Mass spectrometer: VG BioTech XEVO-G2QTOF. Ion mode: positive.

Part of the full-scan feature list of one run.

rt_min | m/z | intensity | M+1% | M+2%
2.35 | 133.029 | 1.2e2 | - | -
2.47 | 662.177 | 2.1e2 | - | -
2.48 | 274.111 | 5.2e1 | - | -
2.54 | 188.034 | 2.7e2 | - | -
2.54 | 132.043 | 1.3e2 | - | -
2.55 | 160.039 | 7.7e2 | - | -
2.55 | 206.046 | 5.4e2 | - | -
2.68 | 89.038 | 4.2e2 | - | -
2.68 | 118.035 | 9.0e1 | - | -
2.69 | 163.039 | 1.5e3 | - | -
2.69 | 145.027 | 6.0e2 | - | -
2.69 | 117.033 | 4.4e2 | - | -
2.69 | 164.039 | 9.8e1 | - | -
2.69 | 89.033 | 9.6e1 | - | -
2.72 | 145.029 | 3.8e2 | - | -
2.85 | 77.040 | 1.5e2 | - | -
2.86 | 120.055 | 2.6e2 | - | -
2.88 | 92.060 | 4.0e1 | - | -
2.93 | 303.051 | 2.3e3 | - | -
2.93 | 466.107 | 5.6e2 | - | -
2.93 | 628.170 | 2.2e2 | - | -
2.93 | 304.048 | 2.4e2 | - | -
2.93 | 775.238 | 1.6e2 | - | -
2.93 | 612.150 | 4.9e1 | - | -
2.97 | 773.210 | 1.0e3 | - | -
3.03 | 614.179 | 5.1e1 | - | -
3.03 | 85.026 | 5.6e1 | - | -
3.03 | 760.260 | 2.1e1 | - | -
3.04 | 287.055 | 3.3e3 | 29 | 2
3.05 | 287.057 | 3.9e3 | 24 | 2
3.05 | 449.108 | 3.6e3 | 23 | 5
3.05 | 757.220 | 1.9e3 | 40 | 13
3.05 | 611.166 | 6.7e2 | - | -
3.05 | 596.168 | 1.8e2 | - | -
3.05 | 85.030 | 4.9e1 | - | -
3.06 | 129.055 | 1.2e2 | - | -
3.15 | 449.109 | 4.8e3 | 26 | -
3.15 | 757.220 | 3.3e3 | - | -
3.15 | 611.162 | 1.7e3 | - | -
3.16 | 595.170 | 4.1e2 | - | -
3.16 | 85.029 | 1.7e2 | - | -
3.17 | 596.187 | 1.5e2 | - | -
3.18 | 451.124 | 1.6e2 | - | -
3.39 | 606.276 | 8.8e2 | - | -
3.39 | 263.138 | 7.9e1 | - | -
3.39 | 171.081 | 7.2e1 | - | -
3.39 | 624.286 | 6.0e2 | 28 | -
3.39 | 422.205 | 1.1e2 | - | -
3.39 | 139.074 | 8.7e1 | - | -
3.41 | 185.077 | 7.1e1 | - | -
3.46 | 149.093 | 1.3e2 | - | -
3.46 | 207.137 | 4.0e2 | - | -
3.46 | 95.085 | 3.4e2 | - | -
3.46 | 123.079 | 2.2e2 | - | -
3.46 | 147.122 | 3.1e1 | - | -
3.57 | 235.180 | 8.8e2 | - | -
3.58 | 86.096 | 8.6e2 | 13 | -
3.58 | 236.186 | 1.2e2 | - | -
3.62 | 236.176 | 1.2e2 | - | -
3.68 | 145.027 | 4.7e1 | - | -
3.78 | 145.050 | 1.8e2 | - | -
3.79 | 133.049 | 2.6e2 | - | -
3.80 | 85.028 | 7.9e1 | - | -
3.91 | 303.050 | 1.8e4 | 19 | -
3.91 | 611.163 | 3.1e3 | 43 | -
3.91 | 465.104 | 2.8e3 | - | -
3.91 | 129.053 | 6.0e2 | - | -
3.91 | 467.112 | 1.2e2 | - | -
3.91 | 71.047 | 8.1e1 | - | -
3.91 | 71.051 | 3.9e1 | - | -
3.92 | 85.028 | 4.8e2 | 9 | -
3.92 | 129.050 | 3.6e2 | - | -
3.93 | 145.046 | 9.2e1 | - | -
3.94 | 127.039 | 7.4e1 | - | -
4.04 | 303.045 | 4.4e2 | - | -
4.04 | 465.104 | 7.6e1 | - | -
4.18 | 71.047 | 7.9e1 | - | -
4.19 | 287.055 | 1.2e4 | 18 | -
4.19 | 449.108 | 1.9e3 | 21 | -
4.19 | 595.167 | 1.8e3 | - | -
4.20 | 129.054 | 3.6e2 | - | -
4.20 | 85.028 | 2.0e2 | - | -
4.20 | 147.066 | 2.0e2 | - | -
4.20 | 451.125 | 7.2e1 | - | -
4.21 | 97.027 | 5.8e1 | - | -
4.54 | 590.254 | 1.0e2 | - | -
4.56 | 107.087 | 9.2e1 | - | -
4.57 | 123.081 | 5.8e2 | - | -
4.57 | 588.269 | 5.7e2 | - | -
4.57 | 365.214 | 2.3e2 | - | -
4.57 | 132.011 | 1.2e2 | - | -
4.57 | 137.058 | 7.9e1 | - | -
4.57 | 159.077 | 5.8e1 | - | -
4.57 | 221.092 | 4.4e1 | - | -
4.58 | 606.277 | 9.9e3 | 38 | -
4.58 | 624.286 | 9.1e3 | 35 | -
4.58 | 438.196 | 3.1e3 | 29 | -
4.58 | 169.086 | 2.1e3 | 10 | 13
4.58 | 421.171 | 1.6e3 | - | -
4.58 | 281.154 | 7.0e2 | - | -
4.58 | 125.098 | 4.3e2 | - | -
4.58 | 125.060 | 1.8e2 | - | -
4.58 | 282.153 | 1.2e2 | - | -
4.58 | 143.084 | 9.6e1 | - | -
4.58 | 151.078 | 8.9e1 | - | -
4.59 | 279.138 | 1.8e2 | - | -
4.59 | 402.184 | 1.1e2 | - | -
4.59 | 213.126 | 1.1e2 | - | -
4.59 | 122.025 | 8.1e1 | - | -
4.62 | 590.275 | 1.0e4 | - | -
4.62 | 608.288 | 6.6e3 | - | -
4.62 | 283.167 | 2.3e3 | - | -
4.62 | 149.096 | 4.1e2 | - | -
4.62 | 211.112 | 2.7e2 | - | -
4.62 | 610.275 | 2.3e2 | - | -
4.62 | 161.094 | 1.4e2 | - | -
4.62 | 125.066 | 7.2e1 | - | -
4.73 | 133.101 | 7.8e2 | - | -
4.81 | 155.087 | 6.3e1 | - | -
4.87 | 119.085 | 4.3e2 | - | -
4.87 | 133.103 | 1.7e2 | - | -
4.93 | 327.236 | 9.3e1 | - | -
4.98 | 169.085 | 1.2e3 | - | -
4.98 | 123.079 | 2.1e2 | - | -
5.00 | 122.026 | 1.0e3 | - | -
5.07 | 608.292 | 5.1e2 | - | -
5.12 | 592.280 | 2.3e2 | - | -
5.17 | 145.027 | 4.5e2 | - | -
5.17 | 93.069 | 5.7e1 | - | -
5.18 | 117.032 | 1.6e2 | - | -
5.25 | 590.279 | 2.0e3 | - | -
5.25 | 169.085 | 8.7e2 | - | -
5.34 | 125.096 | 1.4e2 | - | -
5.38 | 503.266 | 1.7e3 | - | -
5.38 | 1122.500 | 4.5e2 | - | -
5.38 | 1204.460 | 2.7e2 | 26 | -
5.41 | 1085.482 | 3.9e2 | - | -
5.41 | 584.223 | 3.1e2 | - | -
5.41 | 1104.491 | 1.1e2 | - | -
5.41 | 1067.467 | 7.8e1 | - | -
5.41 | 1184.475 | 5.8e1 | - | -
5.43 | 1201.454 | 2.6e3 | 81 | -
5.43 | 169.085 | 2.2e3 | 14 | -
5.43 | 486.257 | 2.5e2 | 33 | -
5.43 | 1204.441 | 2.4e2 | - | -
5.43 | 450.235 | 1.2e2 | - | -
5.43 | 1023.556 | 6.0e1 | - | -
5.44 | 467.242 | 4.6e2 | - | -
5.44 | 337.165 | 1.5e2 | - | -
5.44 | 1183.454 | 1.1e2 | - | -
5.47 | 449.222 | 2.4e2 | - | -
5.47 | 1103.488 | 2.1e2 | - | -
5.47 | 299.167 | 1.9e2 | - | -
5.47 | 547.201 | 1.4e2 | - | -
5.47 | 468.252 | 1.3e2 | - | -
5.50 | 125.057 | 9.3e1 | - | -
5.55 | 123.080 | 2.3e2 | - | -
5.75 | 151.072 | 9.4e1 | - | -
5.84 | 125.096 | 2.7e2 | - | -
5.85 | 169.085 | 2.1e3 | 10 | -
5.85 | 567.226 | 1.6e3 | 30 | -
5.85 | 569.240 | 2.4e2 | - | -
5.85 | 123.079 | 2.3e2 | 18 | -
5.85 | 531.208 | 2.1e2 | - | -
5.85 | 125.056 | 7.9e1 | - | -
5.85 | 170.095 | 7.4e1 | - | -
5.85 | 549.227 | 5.5e1 | - | -
5.85 | 107.088 | 5.3e1 | - | -
5.86 | 531.200 | 1.4e2 | - | -
5.86 | 549.212 | 1.0e2 | - | -
5.86 | 569.208 | 7.9e1 | - | -
5.88 | 568.246 | 1.6e2 | - | -
5.88 | 153.091 | 8.9e1 | - | -
5.88 | 263.143 | 8.2e1 | - | -
6.07 | 125.096 | 9.4e1 | - | -
6.27 | 123.078 | 1.1e2 | - | -
6.50 | 439.291 | 2.0e2 | - | -
6.52 | 435.253 | 1.8e2 | - | -
6.52 | 265.154 | 6.3e1 | - | -
6.64 | 293.190 | 4.4e1 | - | -
6.72 | 125.097 | 3.9e1 | - | -
6.78 | 197.095 | 6.1e1 | - | -
6.81 | 171.081 | 6.4e1 | - | -
6.90 | 171.080 | 2.0e2 | - | -
6.91 | 469.259 | 5.1e3 | - | -
6.91 | 169.085 | 2.2e3 | - | -
6.91 | 433.238 | 2.0e3 | - | -
6.91 | 265.157 | 1.4e3 | - | -
6.91 | 247.150 | 1.6e2 | - | -
7.12 | 267.175 | 1.5e2 | - | -
7.12 | 123.081 | 8.0e1 | - | -
7.22 | 263.147 | 7.7e1 | - | -
7.22 | 434.235 | 1.6e2 | - | -
7.24 | 415.226 | 1.1e2 | - | -
7.25 | 437.267 | 1.1e2 | - | -
7.39 | 435.254 | 5.0e2 | 14 | -
7.60 | 497.268 | 1.9e2 | - | -
7.60 | 265.154 | 6.0e1 | - | -
7.61 | 479.260 | 1.1e2 | - | -
7.63 | 498.280 | 5.8e1 | - | -
